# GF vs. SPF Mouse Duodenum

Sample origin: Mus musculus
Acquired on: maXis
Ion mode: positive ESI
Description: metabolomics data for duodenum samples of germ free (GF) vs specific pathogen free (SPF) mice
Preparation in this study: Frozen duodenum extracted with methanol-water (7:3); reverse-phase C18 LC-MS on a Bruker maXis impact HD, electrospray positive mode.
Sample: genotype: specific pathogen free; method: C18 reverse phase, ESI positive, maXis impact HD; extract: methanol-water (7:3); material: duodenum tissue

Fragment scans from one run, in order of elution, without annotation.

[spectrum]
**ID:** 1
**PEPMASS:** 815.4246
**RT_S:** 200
              m/z (Th) Relative intensity [%]
=============================================
              258.1079                     37
              286.1338                     47
              329.1770                     41
              357.1756                     78
              370.2050                     31
              371.1925                     60
              408.2341                     37
              428.2112                     30
              442.2291                     53
              442.2619                     31
              459.2506                     40
              470.2635                     60
              471.2646                     36
              485.2648                     36
              541.2989                     99
              573.3029                     30
              638.3108                     35
              655.3376                     33
              709.3542                     37
              726.3748                     38
              798.3960                     37
              815.4291                    100

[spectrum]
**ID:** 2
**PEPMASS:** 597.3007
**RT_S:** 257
              m/z (Th) Relative intensity [%]
=============================================
               86.0946                     15
              110.0695                     21
              120.0820                     29
              136.0786                     15
              166.0860                     24
              191.1167                     15
              201.1216                     23
              215.1394                     15
              228.1416                     15
              241.1978                     18
              279.1783                     16
              295.1709                     15
              357.2184                     19
              359.1852                     16
              460.2559                     16
              462.2672                     62
              482.3007                     21
              554.2467                    100
              555.2510                     39
              556.2521                     21
              581.3534                     16
              595.3520                     21

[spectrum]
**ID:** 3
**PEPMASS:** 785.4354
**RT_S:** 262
              m/z (Th) Relative intensity [%]
=============================================
              126.0220                      7
              148.0041                      8
              215.1363                      7
              319.2365                      6
              355.2593                      7
              462.2648                     30
              463.2764                      8
              480.2777                    100
              481.2790                     30
              482.2728                     11
              496.2569                      6
              498.2842                     22
              499.2884                      8
              502.2590                      9
              516.2992                     22
              517.2919                      6
              520.2735                      7
              538.2812                     92
              538.3549                      6
              539.2822                     28
              540.2816                      9
              766.3470                      5

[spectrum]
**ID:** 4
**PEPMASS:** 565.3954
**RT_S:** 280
              m/z (Th) Relative intensity [%]
=============================================
              110.0758                      8
              129.1035                      6
              148.0225                      4
              155.1142                      6
              158.0932                      6
              159.0962                      5
              175.1207                      6
              187.1066                      7
              189.1012                      5
              195.1139                      6
              209.1550                      5
              227.1453                      8
              286.1565                      5
              297.1208                      5
              298.8296                      5
              317.1141                      6
              337.2474                      8
              365.3334                      5
              433.8425                      5
              532.1999                      6
              547.3873                      9
              565.3951                    100

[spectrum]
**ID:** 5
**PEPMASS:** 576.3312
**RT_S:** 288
              m/z (Th) Relative intensity [%]
=============================================
              124.9253                     10
              126.0229                     20
              131.0827                     17
              138.0179                     11
              194.0489                     11
              208.0580                     12
              227.1427                     12
              227.1795                     14
              239.1398                     10
              263.1427                     11
              271.2080                     10
              319.2398                     27
              320.2374                     16
              337.2509                     42
              338.2497                     19
              353.1526                     11
              462.2642                    100
              462.3348                     10
              463.2679                     26
              464.2741                     17
              524.1999                     14
              556.2307                     12

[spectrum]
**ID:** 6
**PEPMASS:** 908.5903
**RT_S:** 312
              m/z (Th) Relative intensity [%]
=============================================
              227.2836                      2
              338.2540                      3
              339.2707                      2
              355.0829                      2
              355.2690                      2
              368.1997                      2
              462.2692                      4
              464.2832                    100
              464.3450                      3
              465.2840                     34
              465.3449                      3
              466.2818                     12
              467.2869                      2
              480.2789                      4
              482.2916                     38
              483.2936                     10
              484.2988                      4
              494.3381                      2
              500.3032                     12
              500.3610                      2
              501.3013                      4
              502.3040                      3

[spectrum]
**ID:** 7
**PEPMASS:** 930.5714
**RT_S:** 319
              m/z (Th) Relative intensity [%]
=============================================
               84.0831                      3
              102.0560                      3
              116.0655                      3
              149.1418                      3
              159.1256                      3
              249.1270                      5
              382.2030                      3
              397.2768                      6
              421.4200                      3
              436.7036                      4
              451.2962                      3
              464.2810                     14
              465.3003                      8
              480.2158                      3
              486.2664                      4
              500.3041                      4
              504.2717                     17
              505.2768                      6
              522.2883                    100
              523.2902                     22
              524.2823                      8
              555.3118                      3

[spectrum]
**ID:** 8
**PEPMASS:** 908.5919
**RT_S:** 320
              m/z (Th) Relative intensity [%]
=============================================
              110.0715                      3
              373.2901                      2
              464.2820                    100
              465.2021                      2
              465.2861                     34
              466.2824                     10
              482.2936                     23
              483.2907                     10
              484.2917                      2
              500.3049                     30
              501.3047                     14
              502.3013                      4

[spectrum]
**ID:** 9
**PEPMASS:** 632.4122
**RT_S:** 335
              m/z (Th) Relative intensity [%]
=============================================
              273.1894                      4
              299.1318                      4
              337.2543                      4
              338.2558                      4
              355.2634                    100
              356.2666                     30
              357.2706                      6
              373.2734                     27
              374.2733                     23
              375.2707                      5
              401.2715                      4
              410.2576                      7
              410.7565                      6
              419.2625                      4
              428.2652                      9
              431.2784                      9
              432.2770                      6
              437.2652                      6
              447.2450                      5
              465.2497                     11
              466.2589                      6
              632.4108                      6

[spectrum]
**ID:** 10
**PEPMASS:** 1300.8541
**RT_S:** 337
              m/z (Th) Relative intensity [%]
=============================================
              249.1280                      9
              431.2926                     16
              481.1224                      9
              481.2183                     10
              489.2313                     22
              489.3027                     10
              490.2563                      9
              735.3826                     13
              780.9380                     14
              810.4081                      9
              825.3763                     11
              839.3121                     14
              839.5657                    100
              840.0563                     12
              840.5646                     92
              841.5670                     28
              844.6591                      9
              875.0265                      9
              892.5679                     10
              893.5607                     15
              897.5261                     50
              898.5229                     22

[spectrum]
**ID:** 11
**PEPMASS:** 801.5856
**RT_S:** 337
              m/z (Th) Relative intensity [%]
=============================================
               84.0776                      8
              113.0973                      8
              129.0966                     10
              157.0661                      8
              169.0889                      9
              179.1019                      8
              185.1267                      8
              207.1129                      8
              230.0701                      8
              279.9824                      8
              337.2481                      8
              355.2635                    100
              356.2668                     23
              357.3076                      8
              362.6669                     10
              373.0291                      8
              373.2752                     33
              374.2774                     18
              397.1330                      9
              412.2239                      9
              493.1169                     11
              533.1583                      9

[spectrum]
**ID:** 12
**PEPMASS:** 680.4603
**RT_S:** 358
              m/z (Th) Relative intensity [%]
=============================================
               91.0536                     39
              129.1078                     49
              185.0888                     40
              185.1564                     38
              201.1206                     42
              260.1597                     49
              288.1738                     48
              291.1713                     54
              349.8988                     50
              352.2565                     49
              357.2849                     41
              432.3485                     44
              467.0860                     49
              509.4095                     39
              524.3211                     46
              529.2226                     52
              567.0109                     40
              581.2473                     39
              605.9849                     40
              640.6671                     39
              641.0043                     45
              680.4611                    100

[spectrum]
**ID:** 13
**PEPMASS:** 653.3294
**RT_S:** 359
              m/z (Th) Relative intensity [%]
=============================================
              107.1238                     10
              171.1111                     11
              180.1729                     14
              190.1916                     11
              233.1740                     11
              243.2426                     12
              248.2127                     11
              268.1786                     12
              302.1339                     11
              354.1994                     11
              369.2455                     10
              394.3254                     13
              411.3104                     12
              477.2948                    100
              478.3002                     41
              517.2327                     13
              521.2913                     12
              604.8553                     11
              617.3366                     11
              630.2098                     10
              641.8806                     10
              653.3276                     25

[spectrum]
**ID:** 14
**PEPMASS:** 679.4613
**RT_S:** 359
              m/z (Th) Relative intensity [%]
=============================================
              194.1458                     10
              212.9987                     10
              270.1778                     11
              272.2041                      9
              273.2251                     15
              291.0697                     10
              322.9850                     10
              337.1269                     12
              367.2467                      9
              383.2725                     10
              500.2717                     17
              515.1461                     11
              529.2045                     10
              532.3003                     11
              558.0488                     13
              575.4489                     10
              577.1429                      9
              579.2795                     10
              594.3610                     10
              598.9592                     11
              653.2062                     10
              679.4581                    100

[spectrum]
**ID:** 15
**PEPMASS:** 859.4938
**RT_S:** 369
              m/z (Th) Relative intensity [%]
=============================================
               85.0300                      4
              130.0515                      4
              194.1015                      4
              214.1200                      3
              254.7505                      4
              258.1375                      4
              339.0818                      3
              357.1160                      3
              374.1087                      3
              396.2066                      3
              416.9677                      3
              437.1924                    100
              437.2753                      5
              438.1967                     32
              438.2571                      3
              439.1945                      5
              440.2053                      3
              495.7426                     13
              631.0635                      3
              639.0434                      3
              661.1405                      4
              728.1878                      3

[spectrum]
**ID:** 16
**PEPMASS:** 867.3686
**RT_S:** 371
              m/z (Th) Relative intensity [%]
=============================================
              104.1044                      3
              151.0071                      3
              169.1250                      3
              173.1269                      4
              203.1061                      3
              203.1328                      3
              217.1351                      3
              234.1128                      4
              266.9494                      3
              294.7745                      3
              311.1244                      4
              388.2227                      3
              450.2536                      4
              453.1672                    100
              453.2438                      8
              454.1688                     34
              455.1628                     18
              455.1998                      5
              456.1661                      4
              457.1734                      3
              600.3267                      3
              865.5963                      3

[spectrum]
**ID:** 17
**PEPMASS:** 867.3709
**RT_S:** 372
              m/z (Th) Relative intensity [%]
=============================================
              104.1066                      2
              115.0846                      2
              120.0764                      2
              152.0372                      2
              203.0931                      2
              242.0627                      2
              322.7455                      2
              325.9173                      2
              351.1679                      3
              437.1906                      7
              445.2859                      2
              453.1660                    100
              454.1705                     42
              454.2508                      3
              455.1658                     15
              456.1671                      3
              476.2771                      4
              522.2662                      2
              531.1220                      2
              834.0104                      2

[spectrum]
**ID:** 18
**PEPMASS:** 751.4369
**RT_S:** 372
              m/z (Th) Relative intensity [%]
=============================================
              119.1026                      4
              181.0571                      4
              187.1416                      3
              207.1157                      4
              213.1582                      4
              215.0109                      4
              236.0145                      4
              247.1708                      4
              305.0291                      3
              312.2615                      3
              337.2279                     11
              339.0523                      4
              339.0853                      3
              339.2274                      3
              371.2304                      4
              437.1924                    100
              437.3060                      4
              438.1958                     28
              439.1967                      4
              534.2601                      3
              600.0491                      3
              625.3683                      4

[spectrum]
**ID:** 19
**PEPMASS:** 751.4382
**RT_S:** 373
              m/z (Th) Relative intensity [%]
=============================================
              104.0497                      5
              105.1108                      7
              184.0822                      6
              207.1099                      6
              254.1225                      6
              316.1939                      6
              336.2142                      5
              337.2306                     10
              338.2146                      5
              338.2658                      5
              359.2563                      6
              384.1055                      6
              385.9387                      6
              422.4446                      7
              429.1290                      5
              437.1924                    100
              438.1950                     41
              439.2019                     10
              490.2996                      7
              491.7360                      5
              504.2541                      6
              564.2995                      7

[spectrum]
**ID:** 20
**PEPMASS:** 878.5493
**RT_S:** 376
              m/z (Th) Relative intensity [%]
=============================================
              104.1066                     14
              110.0757                      9
              146.9805                     15
              184.0700                     20
              216.0968                      8
              400.0541                      9
              487.3383                      9
              490.2885                     10
              505.2390                     24
              506.2420                     14
              524.2184                      8
              525.4024                      9
              540.3033                     15
              542.3349                     13
              543.3180                      9
              545.2658                      9
              564.3049                    100
              565.3078                     16
              566.3199                      8
              616.2261                      8
              632.2578                      8
              648.0397                      9

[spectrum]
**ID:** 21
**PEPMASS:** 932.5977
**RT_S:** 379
              m/z (Th) Relative intensity [%]
=============================================
               86.0965                      5
              104.1060                      9
              184.0732                      5
              402.6986                      5
              428.2915                      5
              443.8322                      6
              477.1718                      8
              481.1751                      5
              481.2300                     13
              486.2552                      5
              487.7862                      5
              516.3203                      6
              537.3943                      6
              540.3054                    100
              541.3098                     34
              541.8109                      5
              542.3219                     19
              543.3244                      5
              544.2421                      6
              564.3098                     10
              584.2616                      6
              827.1541                      5

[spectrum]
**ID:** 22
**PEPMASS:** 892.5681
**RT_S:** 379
              m/z (Th) Relative intensity [%]
=============================================
              104.1087                     28
              110.0716                     13
              113.0953                     12
              134.0927                     13
              184.0762                     10
              198.0598                     14
              217.0769                     11
              311.2634                     11
              326.9916                     12
              359.2588                     56
              360.2628                     41
              361.2679                     10
              443.5014                     11
              482.2697                     17
              498.2866                     12
              499.2614                     15
              500.2756                    100
              500.3654                     10
              501.2757                     46
              501.7958                     10
              505.2341                     17
              564.2962                     11

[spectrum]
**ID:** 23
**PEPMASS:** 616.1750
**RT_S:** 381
              m/z (Th) Relative intensity [%]
=============================================
               83.0963                      4
              107.0888                      3
              164.9325                      3
              189.0912                      3
              225.0863                      3
              242.9328                      3
              282.1068                      4
              290.0025                      4
              341.1825                      3
              433.2835                      3
              437.2066                      4
              499.1653                      3
              529.2275                      4
              556.1862                      9
              557.1589                     35
              558.1644                     10
              567.3570                      3
              572.1777                      4
              585.2323                      3
              609.7689                      3
              614.1765                     14
              616.1768                    100

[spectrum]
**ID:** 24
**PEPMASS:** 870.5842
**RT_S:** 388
              m/z (Th) Relative intensity [%]
=============================================
              104.1066                      6
              146.9810                      9
              164.0097                      7
              184.0708                     22
              216.1202                      6
              314.2074                      6
              337.2734                    100
              338.2797                     15
              351.1348                      6
              437.1957                      6
              453.2750                      6
              477.2586                      6
              478.2937                     32
              483.2501                     12
              520.3381                     15
              521.3411                     10
              542.3215                     45
              542.3973                      6
              543.3207                     14
              544.3265                      6
              617.1961                      6
              702.3097                      8

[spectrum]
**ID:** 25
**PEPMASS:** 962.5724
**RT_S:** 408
              m/z (Th) Relative intensity [%]
=============================================
              184.0684                     27
              216.0560                     18
              313.2734                     59
              314.2740                     25
              363.2997                     14
              366.9766                     14
              393.2393                     25
              436.2766                     46
              454.2939                    100
              454.3401                     14
              455.2909                     30
              458.1765                     16
              477.2849                     24
              496.3369                     76
              497.3464                     18
              498.3609                     15
              506.3551                     14
              515.8146                     14
              518.3204                     35
              519.3286                     20
              520.3301                     14
              788.8860                     14

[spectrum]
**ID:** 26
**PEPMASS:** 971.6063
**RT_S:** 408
              m/z (Th) Relative intensity [%]
=============================================
               86.0986                      3
              104.1075                     10
              105.1108                      3
              184.0752                     13
              319.9203                      3
              385.9589                      3
              454.8933                      3
              459.2460                     14
              459.3344                      3
              460.2462                      3
              460.2757                      4
              462.2892                      3
              475.7835                      2
              478.3258                      4
              495.3492                      2
              496.3388                     59
              497.3409                     19
              498.3423                      4
              518.3215                    100
              519.3230                     49
              520.3329                      4
              775.2277                      2

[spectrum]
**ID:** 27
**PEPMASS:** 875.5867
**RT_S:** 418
              m/z (Th) Relative intensity [%]
=============================================
              104.1059                     15
              168.1028                      6
              184.0718                      6
              266.2818                      9
              267.2874                     10
              284.2922                      8
              285.3489                      5
              334.7615                      5
              364.2539                      5
              395.2592                      6
              397.2674                      6
              420.2812                     12
              421.2908                     10
              423.2990                      5
              438.2964                    100
              439.3000                     25
              480.5815                      6
              519.3144                      5
              522.3556                     17
              544.3361                     10
              545.3403                      7
              614.1694                      5

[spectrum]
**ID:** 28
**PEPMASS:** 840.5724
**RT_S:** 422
              m/z (Th) Relative intensity [%]
=============================================
              104.1058                     30
              133.0726                      4
              175.1233                      5
              227.8174                      4
              316.2084                      5
              434.4720                      4
              444.2216                      4
              458.5167                      4
              481.7638                      4
              485.2618                     23
              486.2682                      7
              496.3449                      4
              502.3240                      4
              507.4155                      4
              518.3160                      5
              522.3437                      5
              532.3327                      4
              544.3368                    100
              545.3402                     26
              546.3400                      5
              564.3923                      4
              748.0510                      5

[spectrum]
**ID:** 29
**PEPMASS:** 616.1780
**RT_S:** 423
              m/z (Th) Relative intensity [%]
=============================================
               87.0416                     11
              104.1114                     12
              105.1171                     13
              139.0710                     11
              173.0199                     12
              208.0009                     12
              260.1793                     10
              284.0318                     11
              293.2139                     12
              314.2855                     10
              395.3725                     12
              417.2115                     11
              449.1961                     10
              459.2067                     10
              473.2632                     11
              499.2500                     14
              557.1673                     62
              558.1644                     15
              558.2335                     12
              559.1508                     12
              614.1765                     17
              616.1785                    100

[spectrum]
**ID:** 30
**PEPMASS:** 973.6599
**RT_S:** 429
              m/z (Th) Relative intensity [%]
=============================================
              104.1091                      9
              142.0309                      5
              184.0713                      4
              192.1459                      5
              464.3090                      6
              465.3233                      7
              466.3244                      4
              501.9720                      4
              506.3200                      4
              506.3564                      4
              507.3192                      4
              507.3577                      5
              508.2859                      6
              508.3740                     28
              509.3859                      5
              510.3554                    100
              511.3588                     33
              511.4420                      5
              518.3425                      5
              519.3262                      4
              546.5433                      4
              570.3608                      4

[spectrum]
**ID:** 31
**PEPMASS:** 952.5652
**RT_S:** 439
              m/z (Th) Relative intensity [%]
=============================================
              104.1067                     10
              120.9651                      9
              164.0098                      9
              316.0532                     10
              319.2239                      8
              341.3133                     16
              342.3147                     10
              381.3219                      9
              461.2650                     18
              471.2461                     18
              472.2642                     16
              473.7523                      8
              503.1851                      9
              503.3404                      9
              503.5500                      9
              504.3052                    100
              505.2029                      9
              505.3138                     22
              531.3246                      9
              546.3577                     12
              639.2603                      9
              910.4542                      9

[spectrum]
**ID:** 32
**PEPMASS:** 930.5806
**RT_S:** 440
              m/z (Th) Relative intensity [%]
=============================================
              109.0106                     11
              198.0543                     10
              216.0594                     17
              239.1248                     12
              256.1519                     10
              339.2908                     11
              341.3056                    100
              341.3591                     17
              342.3069                     31
              343.3094                     11
              415.1435                     10
              459.2111                     10
              464.3214                     10
              471.0432                     13
              482.3245                     55
              483.3225                     22
              487.2159                     10
              526.3156                     10
              547.3646                     10
              549.3773                      9
              607.1657                     11
              888.0235                     12

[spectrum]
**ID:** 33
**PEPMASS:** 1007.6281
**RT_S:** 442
              m/z (Th) Relative intensity [%]
=============================================
              184.0729                     12
              185.0783                     12
              337.2728                     12
              341.3051                     85
              342.3110                     16
              343.3121                     14
              421.2650                     15
              464.3166                     36
              465.3147                     12
              466.7475                     13
              481.3079                     11
              482.1570                     11
              482.3232                    100
              483.3257                     47
              484.3377                     16
              524.3711                     30
              525.3846                     13
              526.3124                     20
              526.3693                     18
              537.3578                     15
              539.3826                     11
              562.3349                     15

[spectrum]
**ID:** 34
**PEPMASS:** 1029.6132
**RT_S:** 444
              m/z (Th) Relative intensity [%]
=============================================
              252.0011                     17
              341.3021                     12
              343.3047                     12
              371.2617                     12
              420.4581                     12
              443.0747                     13
              461.2776                     15
              464.3103                     18
              482.3215                     20
              482.3796                     13
              504.3073                    100
              504.4157                     14
              505.3067                     39
              506.3149                     15
              526.3784                     13
              546.3509                     46
              547.3475                     21
              547.3732                     19
              548.2956                     86
              548.3932                     21
              549.3018                     42
              715.4249                     13

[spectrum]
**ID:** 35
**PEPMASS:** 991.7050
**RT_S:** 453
              m/z (Th) Relative intensity [%]
=============================================
              104.1090                      9
              184.0711                      4
              203.1187                      3
              217.0123                      4
              277.8180                      3
              341.3049                      3
              372.1849                      3
              464.3236                      3
              482.3237                      4
              487.2829                      3
              496.0081                      3
              506.3614                      3
              522.7537                      3
              522.7900                      4
              524.3701                    100
              525.3744                     25
              525.4398                      3
              526.3798                      7
              546.3541                     21
              547.3621                      3
              572.3488                      3
              584.2515                      3

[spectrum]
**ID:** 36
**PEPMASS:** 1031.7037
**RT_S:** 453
              m/z (Th) Relative intensity [%]
=============================================
              104.1055                     10
              105.1027                      6
              132.0974                      7
              184.0693                     10
              268.9930                      8
              332.0757                      7
              487.2823                      6
              506.3495                      6
              507.3659                      6
              512.3054                      6
              523.3765                      8
              524.3685                    100
              524.4686                     11
              525.3738                     29
              526.3793                      8
              527.3815                      6
              543.3363                      6
              546.3533                     62
              547.3577                     15
              548.4265                      7
              562.3138                      7
             1029.6864                      6

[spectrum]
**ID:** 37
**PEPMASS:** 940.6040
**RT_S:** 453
              m/z (Th) Relative intensity [%]
=============================================
              215.1364                     11
              351.8837                     11
              380.2740                      9
              423.3156                     12
              427.2222                      9
              468.3399                     18
              474.4398                     12
              487.2766                      9
              506.3482                     11
              524.3157                      9
              524.3680                    100
              524.4585                     11
              525.1314                     11
              525.3753                     67
              526.3292                      9
              526.3959                      9
              527.3787                     10
              537.3915                     12
              546.3481                     30
              547.4401                     11
              584.3080                      9
              877.4390                      9

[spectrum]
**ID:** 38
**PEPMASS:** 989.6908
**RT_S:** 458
              m/z (Th) Relative intensity [%]
=============================================
              104.1096                      6
              184.0703                     11
              294.3144                      4
              380.7785                      4
              409.9471                      4
              459.8289                      4
              466.3275                     14
              467.3298                      7
              488.3079                      6
              489.3285                      5
              518.3257                      5
              524.3706                    100
              525.0800                      4
              525.3747                     30
              525.4729                      4
              526.3326                      9
              526.3755                      6
              527.3820                      4
              546.3517                      4
              550.3812                      4
              551.3788                      4
              572.3804                      4

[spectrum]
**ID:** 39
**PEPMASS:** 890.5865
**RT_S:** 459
              m/z (Th) Relative intensity [%]
=============================================
              142.0285                      8
              204.1201                      8
              279.0952                      9
              294.3147                     14
              313.9749                      8
              344.1411                     11
              377.2645                      8
              423.2873                     13
              449.3267                     11
              450.3258                      8
              466.3291                    100
              466.4044                      8
              467.3271                     27
              470.2366                      9
              479.3236                     10
              488.3103                     13
              510.3841                      9
              525.2613                      8
              529.2552                      8
              572.3627                     11
              573.3959                     14
              578.2136                      8

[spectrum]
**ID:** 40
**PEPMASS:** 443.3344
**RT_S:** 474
              m/z (Th) Relative intensity [%]
=============================================
               95.0885                     15
              105.0744                      8
              106.0056                     11
              117.9623                     11
              136.0705                     11
              245.0383                      8
              258.2497                      9
              271.0775                     12
              289.2485                     11
              308.3299                      8
              313.2746                     12
              314.2835                     12
              315.2638                     11
              320.3260                      8
              322.2607                     10
              355.2108                      9
              380.9456                     12
              391.1391                     12
              411.3452                     14
              429.1974                      8
              441.3010                     14
              443.3352                    100

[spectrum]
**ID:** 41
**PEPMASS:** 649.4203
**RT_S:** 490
              m/z (Th) Relative intensity [%]
=============================================
              105.0682                     10
              130.0924                     11
              174.0963                      9
              176.0610                     12
              184.0709                      9
              325.2327                     10
              335.2509                     14
              336.1892                     11
              342.1748                     10
              343.1978                     11
              343.2236                     12
              344.1744                      9
              346.7903                     13
              347.1946                    100
              348.1990                     45
              362.2812                      9
              386.8888                     12
              453.2455                     10
              455.2367                     10
              477.3499                     10
              647.3408                     36
              647.4083                     15

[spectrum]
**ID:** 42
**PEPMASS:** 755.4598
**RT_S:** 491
              m/z (Th) Relative intensity [%]
=============================================
              209.1176                      5
              242.2830                      8
              244.8764                      5
              256.8363                      5
              341.1791                      5
              347.2030                      4
              359.2043                      4
              385.1978                      5
              401.2560                      5
              409.2633                      4
              414.2650                      5
              419.9446                      5
              421.2044                      5
              431.2434                     12
              432.2500                     10
              451.2039                      5
              453.1483                      5
              453.2337                    100
              454.2421                     19
              455.2423                      5
              456.2468                      5
              467.2156                      5

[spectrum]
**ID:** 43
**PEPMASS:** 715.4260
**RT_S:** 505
              m/z (Th) Relative intensity [%]
=============================================
              107.0951                      9
              149.0788                      8
              193.1198                      8
              197.9591                      8
              214.9034                      9
              215.0229                      8
              225.0387                      9
              237.0482                     11
              256.9796                     10
              285.1721                      8
              291.0768                      8
              303.0851                      8
              349.2118                      8
              369.2067                    100
              369.2947                      8
              370.2084                     26
              371.1997                     13
              373.2039                      9
              391.1890                     16
              403.2254                      8
              538.0259                      9
              576.6565                      9

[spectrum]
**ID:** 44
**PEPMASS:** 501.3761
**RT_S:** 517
              m/z (Th) Relative intensity [%]
=============================================
               97.1014                     11
              111.0457                     12
              117.0680                     10
              121.0983                     10
              140.0686                     12
              145.1466                     14
              161.0600                     10
              164.9276                     11
              255.0333                     10
              288.7922                     12
              288.9679                     11
              324.1369                     11
              362.2739                     12
              375.3175                     11
              444.1466                     10
              457.2709                      9
              459.2411                     13
              461.2686                     12
              463.3201                     12
              481.3455                     13
              499.2681                     12
              501.3753                    100

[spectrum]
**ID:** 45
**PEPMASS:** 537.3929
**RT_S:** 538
              m/z (Th) Relative intensity [%]
=============================================
              104.1046                     13
              128.1498                     13
              151.1465                     12
              184.0696                     12
              190.0793                     12
              223.0760                     12
              266.9951                     15
              280.2621                     13
              281.2913                     14
              299.0941                     13
              299.2729                     15
              341.3001                     12
              355.0793                     19
              366.3700                     25
              381.0887                     14
              397.3648                     42
              397.4264                     16
              398.3700                     12
              399.2752                     14
              407.2227                     15
              504.2100                     14
              537.3938                    100

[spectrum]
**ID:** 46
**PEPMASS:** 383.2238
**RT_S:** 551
              m/z (Th) Relative intensity [%]
=============================================
               87.0470                      8
               93.0676                      6
               97.0620                      7
              100.0696                      6
              105.0701                      6
              109.0996                     12
              123.1189                      6
              141.0044                      6
              147.0083                      6
              155.0150                      7
              156.9589                      6
              161.0067                      6
              170.9966                      6
              188.0128                      6
              190.9995                      9
              198.2050                      6
              209.2208                      6
              259.1347                      6
              261.2509                      7
              324.3282                     12
              338.3426                      6
              383.2216                    100

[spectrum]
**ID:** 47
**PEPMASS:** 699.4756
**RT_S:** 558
              m/z (Th) Relative intensity [%]
=============================================
               70.9394                      9
              117.0960                     10
              157.1180                      8
              175.1280                      9
              184.0727                    100
              184.8914                      9
              194.7723                      8
              210.9929                      8
              215.1443                     18
              233.1781                      8
              255.1535                     10
              302.1994                      9
              322.0068                     10
              343.1201                     10
              343.1938                      9
              382.3001                     10
              389.2144                      9
              403.1730                      9
              407.3107                      9
              457.3317                     12
              596.4417                      9
              699.4734                     15

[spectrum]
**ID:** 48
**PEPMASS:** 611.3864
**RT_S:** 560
              m/z (Th) Relative intensity [%]
=============================================
               87.0397                     14
               89.0579                     20
              102.9012                     19
              136.0841                     14
              177.0963                     18
              203.1227                     19
              204.1285                     20
              242.8800                     15
              253.9420                     20
              258.1598                     18
              261.1662                     15
              277.1789                     14
              348.1350                     19
              395.1785                     15
              409.2025                     14
              436.7992                     14
              473.0509                     14
              511.2733                     14
              515.3176                     15
              593.9975                     17
              595.4698                     18
              611.3878                    100

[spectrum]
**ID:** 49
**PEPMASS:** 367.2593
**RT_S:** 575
              m/z (Th) Relative intensity [%]
=============================================
              152.1378                     29
              177.1652                     20
              183.1872                     32
              183.2195                     38
              184.8861                     19
              202.0380                     20
              209.0772                     25
              226.0954                     34
              247.9842                     36
              251.8494                     34
              305.0016                     19
              306.8513                     35
              320.1441                     15
              324.3267                    100
              324.7881                     17
              325.3263                     69
              343.8534                     26
              349.3267                     24

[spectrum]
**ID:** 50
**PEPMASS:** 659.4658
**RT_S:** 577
              m/z (Th) Relative intensity [%]
=============================================
              136.0703                     13
              163.1123                     14
              200.1184                     11
              201.1264                     11
              215.1802                     13
              219.9417                     12
              239.1768                     12
              261.1677                     13
              283.8509                     14
              317.0396                     13
              331.1962                     12
              355.9225                     11
              379.9874                     15
              383.1442                     12
              439.1976                     13
              455.3086                     16
              469.3661                     14
              495.2520                     23
              567.3949                     12
              617.9396                     12
              657.3689                     11
              659.4695                    100

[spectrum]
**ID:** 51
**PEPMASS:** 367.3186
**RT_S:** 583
              m/z (Th) Relative intensity [%]
=============================================
               85.1033                     42
               94.9295                     44
               97.0993                     31
              111.1147                     34
              121.1025                     42
              125.0565                     34
              167.2150                     29
              175.0627                     27
              179.1392                     34
              183.1797                     49
              204.0917                     45
              213.1090                     30
              223.0985                     31
              235.0873                     36
              277.1327                     43
              281.1146                     34
              281.1379                     41
              307.2662                     37
              324.3261                    100
              324.3942                     36
              325.3268                     43
              349.3214                     42

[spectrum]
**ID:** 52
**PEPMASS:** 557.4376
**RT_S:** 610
              m/z (Th) Relative intensity [%]
=============================================
               98.9217                     12
              155.0721                      8
              156.0862                      9
              171.1372                      7
              185.0781                      9
              200.9094                     11
              224.0764                      8
              229.0462                      8
              299.0666                      9
              311.2755                     11
              315.2159                      8
              333.2070                      8
              355.2789                     10
              356.2827                      8
              367.2278                      9
              371.7748                      9
              417.2479                      9
              422.1060                      9
              499.3297                     11
              505.9344                      8
              554.3514                      8
              557.4363                    100

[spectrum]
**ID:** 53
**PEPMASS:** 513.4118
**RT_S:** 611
              m/z (Th) Relative intensity [%]
=============================================
              102.0983                     10
              180.8728                      8
              208.1758                      8
              218.1530                      8
              260.0222                     10
              283.2685                      7
              285.2660                      7
              285.8199                      8
              289.7928                     12
              295.1572                     12
              319.7033                     10
              345.1412                      8
              358.2779                      8
              371.1516                     14
              373.7591                     14
              377.7588                      8
              379.8170                     12
              381.7976                     12
              409.7780                      8
              425.3469                      8
              511.3549                      9
              513.4099                    100

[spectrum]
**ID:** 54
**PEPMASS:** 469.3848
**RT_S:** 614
              m/z (Th) Relative intensity [%]
=============================================
              119.9588                     10
              135.0056                     13
              140.0689                      8
              162.0552                      9
              224.8803                      8
              227.2294                      8
              238.1662                      8
              254.2461                     11
              270.2462                      8
              281.3210                      9
              305.2757                     10
              307.1331                     11
              354.3975                      9
              401.2752                     12
              426.3349                      9
              427.2652                     10
              437.0649                      8
              450.2873                      9
              451.1777                      8
              453.2152                     10
              467.3328                     11
              469.3890                    100

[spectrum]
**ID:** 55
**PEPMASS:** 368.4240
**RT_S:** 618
              m/z (Th) Relative intensity [%]
=============================================
               83.0872                      7
              116.0527                      7
              123.0815                      9
              132.9900                      8
              162.0553                      9
              183.1815                      7
              184.1718                      9
              185.1376                      6
              189.1705                      6
              193.0810                      7
              194.0185                      6
              198.8606                      6
              254.1418                      6
              284.2328                      9
              315.0359                      7
              323.1924                      7
              324.3238                     17
              325.3231                     12
              326.3197                      7
              349.3259                      8
              362.8715                      8
              368.4250                    100

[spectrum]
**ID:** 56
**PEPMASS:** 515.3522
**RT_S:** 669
              m/z (Th) Relative intensity [%]
=============================================
               96.9192                     10
              184.8862                     19
              210.0471                     11
              230.1305                     13
              237.0328                     12
              243.0041                     11
              244.8525                     11
              251.0520                     13
              261.1485                     11
              261.8074                     13
              283.2660                     12
              286.1765                     12
              292.9177                     10
              312.0898                     11
              336.8200                     12
              344.7830                     11
              348.1093                     10
              349.1671                     13
              354.8209                     13
              363.7809                     11
              512.5150                     12
              515.3550                    100

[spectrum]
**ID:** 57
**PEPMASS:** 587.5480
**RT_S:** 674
              m/z (Th) Relative intensity [%]
=============================================
              117.0929                      7
              124.0893                      8
              138.9047                      9
              172.9808                      9
              177.1045                      7
              191.9338                      7
              206.1388                      7
              230.1066                      8
              231.0634                      7
              233.1834                      8
              274.9795                      7
              331.2110                      7
              344.7796                      7
              379.2480                      8
              405.9044                      7
              416.9722                      7
              465.0527                      7
              565.8623                      8
              568.5182                      7
              582.2072                      7
              585.4422                      7
              587.5470                    100

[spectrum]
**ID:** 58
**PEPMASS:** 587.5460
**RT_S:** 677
              m/z (Th) Relative intensity [%]
=============================================
               80.9468                     10
              135.0012                      9
              158.9729                     10
              176.0690                      8
              226.9542                     12
              227.1189                      9
              273.1004                      9
              276.9111                     11
              286.9809                     11
              330.2203                      8
              330.3937                      9
              331.2036                     10
              343.1757                     11
              347.8758                     10
              348.9592                     10
              352.9065                      8
              358.1463                     10
              359.1401                     12
              387.2448                      9
              405.2797                      8
              471.3711                     11
              587.5466                    100

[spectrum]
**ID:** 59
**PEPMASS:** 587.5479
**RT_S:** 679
              m/z (Th) Relative intensity [%]
=============================================
               80.9486                     23
              115.0805                     13
              125.0677                     14
              139.0734                     17
              177.1601                     14
              190.0301                     18
              227.9676                     13
              245.1315                     13
              264.8526                     15
              300.8019                     12
              317.2133                     12
              326.9163                     20
              336.9807                     14
              338.1494                     14
              343.2237                     17
              360.9243                     14
              403.2255                     15
              418.1298                     16
              520.1714                     12
              584.3243                     12
              584.3916                     13
              587.5487                    100

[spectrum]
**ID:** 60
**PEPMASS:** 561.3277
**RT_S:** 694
              m/z (Th) Relative intensity [%]
=============================================
              115.0762                     11
              135.0081                     11
              158.9604                     10
              184.9701                     11
              198.9841                     12
              213.0076                     13
              226.9483                     12
              281.2915                     13
              282.2825                     12
              357.1362                     20
              371.1851                     11
              383.1484                     15
              408.3068                     13
              419.4274                     13
              443.8239                     14
              491.1596                     10
              497.0008                     11
              497.5416                     13
              519.1881                     11
              559.3778                     59
              559.5142                     77
              561.3271                    100

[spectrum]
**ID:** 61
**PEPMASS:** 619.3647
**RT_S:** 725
              m/z (Th) Relative intensity [%]
=============================================
               82.9459                     12
               90.9721                     10
              108.0847                     13
              151.1488                     11
              184.8900                     12
              199.0848                     11
              226.9360                      9
              239.1736                     12
              241.1143                     10
              260.1790                     10
              275.0121                     10
              291.2223                      9
              326.2046                      9
              355.1090                     10
              483.1694                     12
              515.3175                      9
              538.6895                     10
              573.3573                     11
              616.5402                     10
              617.3796                     11
              617.4394                     16
              619.3651                    100

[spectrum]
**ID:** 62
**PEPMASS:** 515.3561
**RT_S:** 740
              m/z (Th) Relative intensity [%]
=============================================
               82.9480                     14
               90.9781                     14
              123.0421                     14
              135.0038                     13
              162.0456                     11
              176.0623                     13
              190.9660                     12
              191.0787                     12
              208.8795                     12
              255.0750                     19
              256.2635                     13
              262.8158                     13
              265.0246                     14
              309.8198                     14
              388.2437                     14
              415.8007                     15
              429.2515                     13
              469.3458                     12
              478.4809                     16
              513.4114                     16
              513.5082                     13
              515.3496                    100

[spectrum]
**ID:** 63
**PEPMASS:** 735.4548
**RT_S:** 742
              m/z (Th) Relative intensity [%]
=============================================
              137.0623                     13
              201.1266                     14
              226.9633                     15
              245.0009                     12
              269.1075                     13
              272.1717                     12
              277.1727                     12
              294.9423                     16
              309.1681                     19
              331.1531                     12
              375.8298                     13
              393.7972                     12
              409.2715                     12
              418.9717                     14
              435.9445                     12
              439.1420                     12
              467.9723                     13
              499.0726                     16
              578.3334                     12
              698.9954                     12
              699.4628                     12
              735.4498                    100
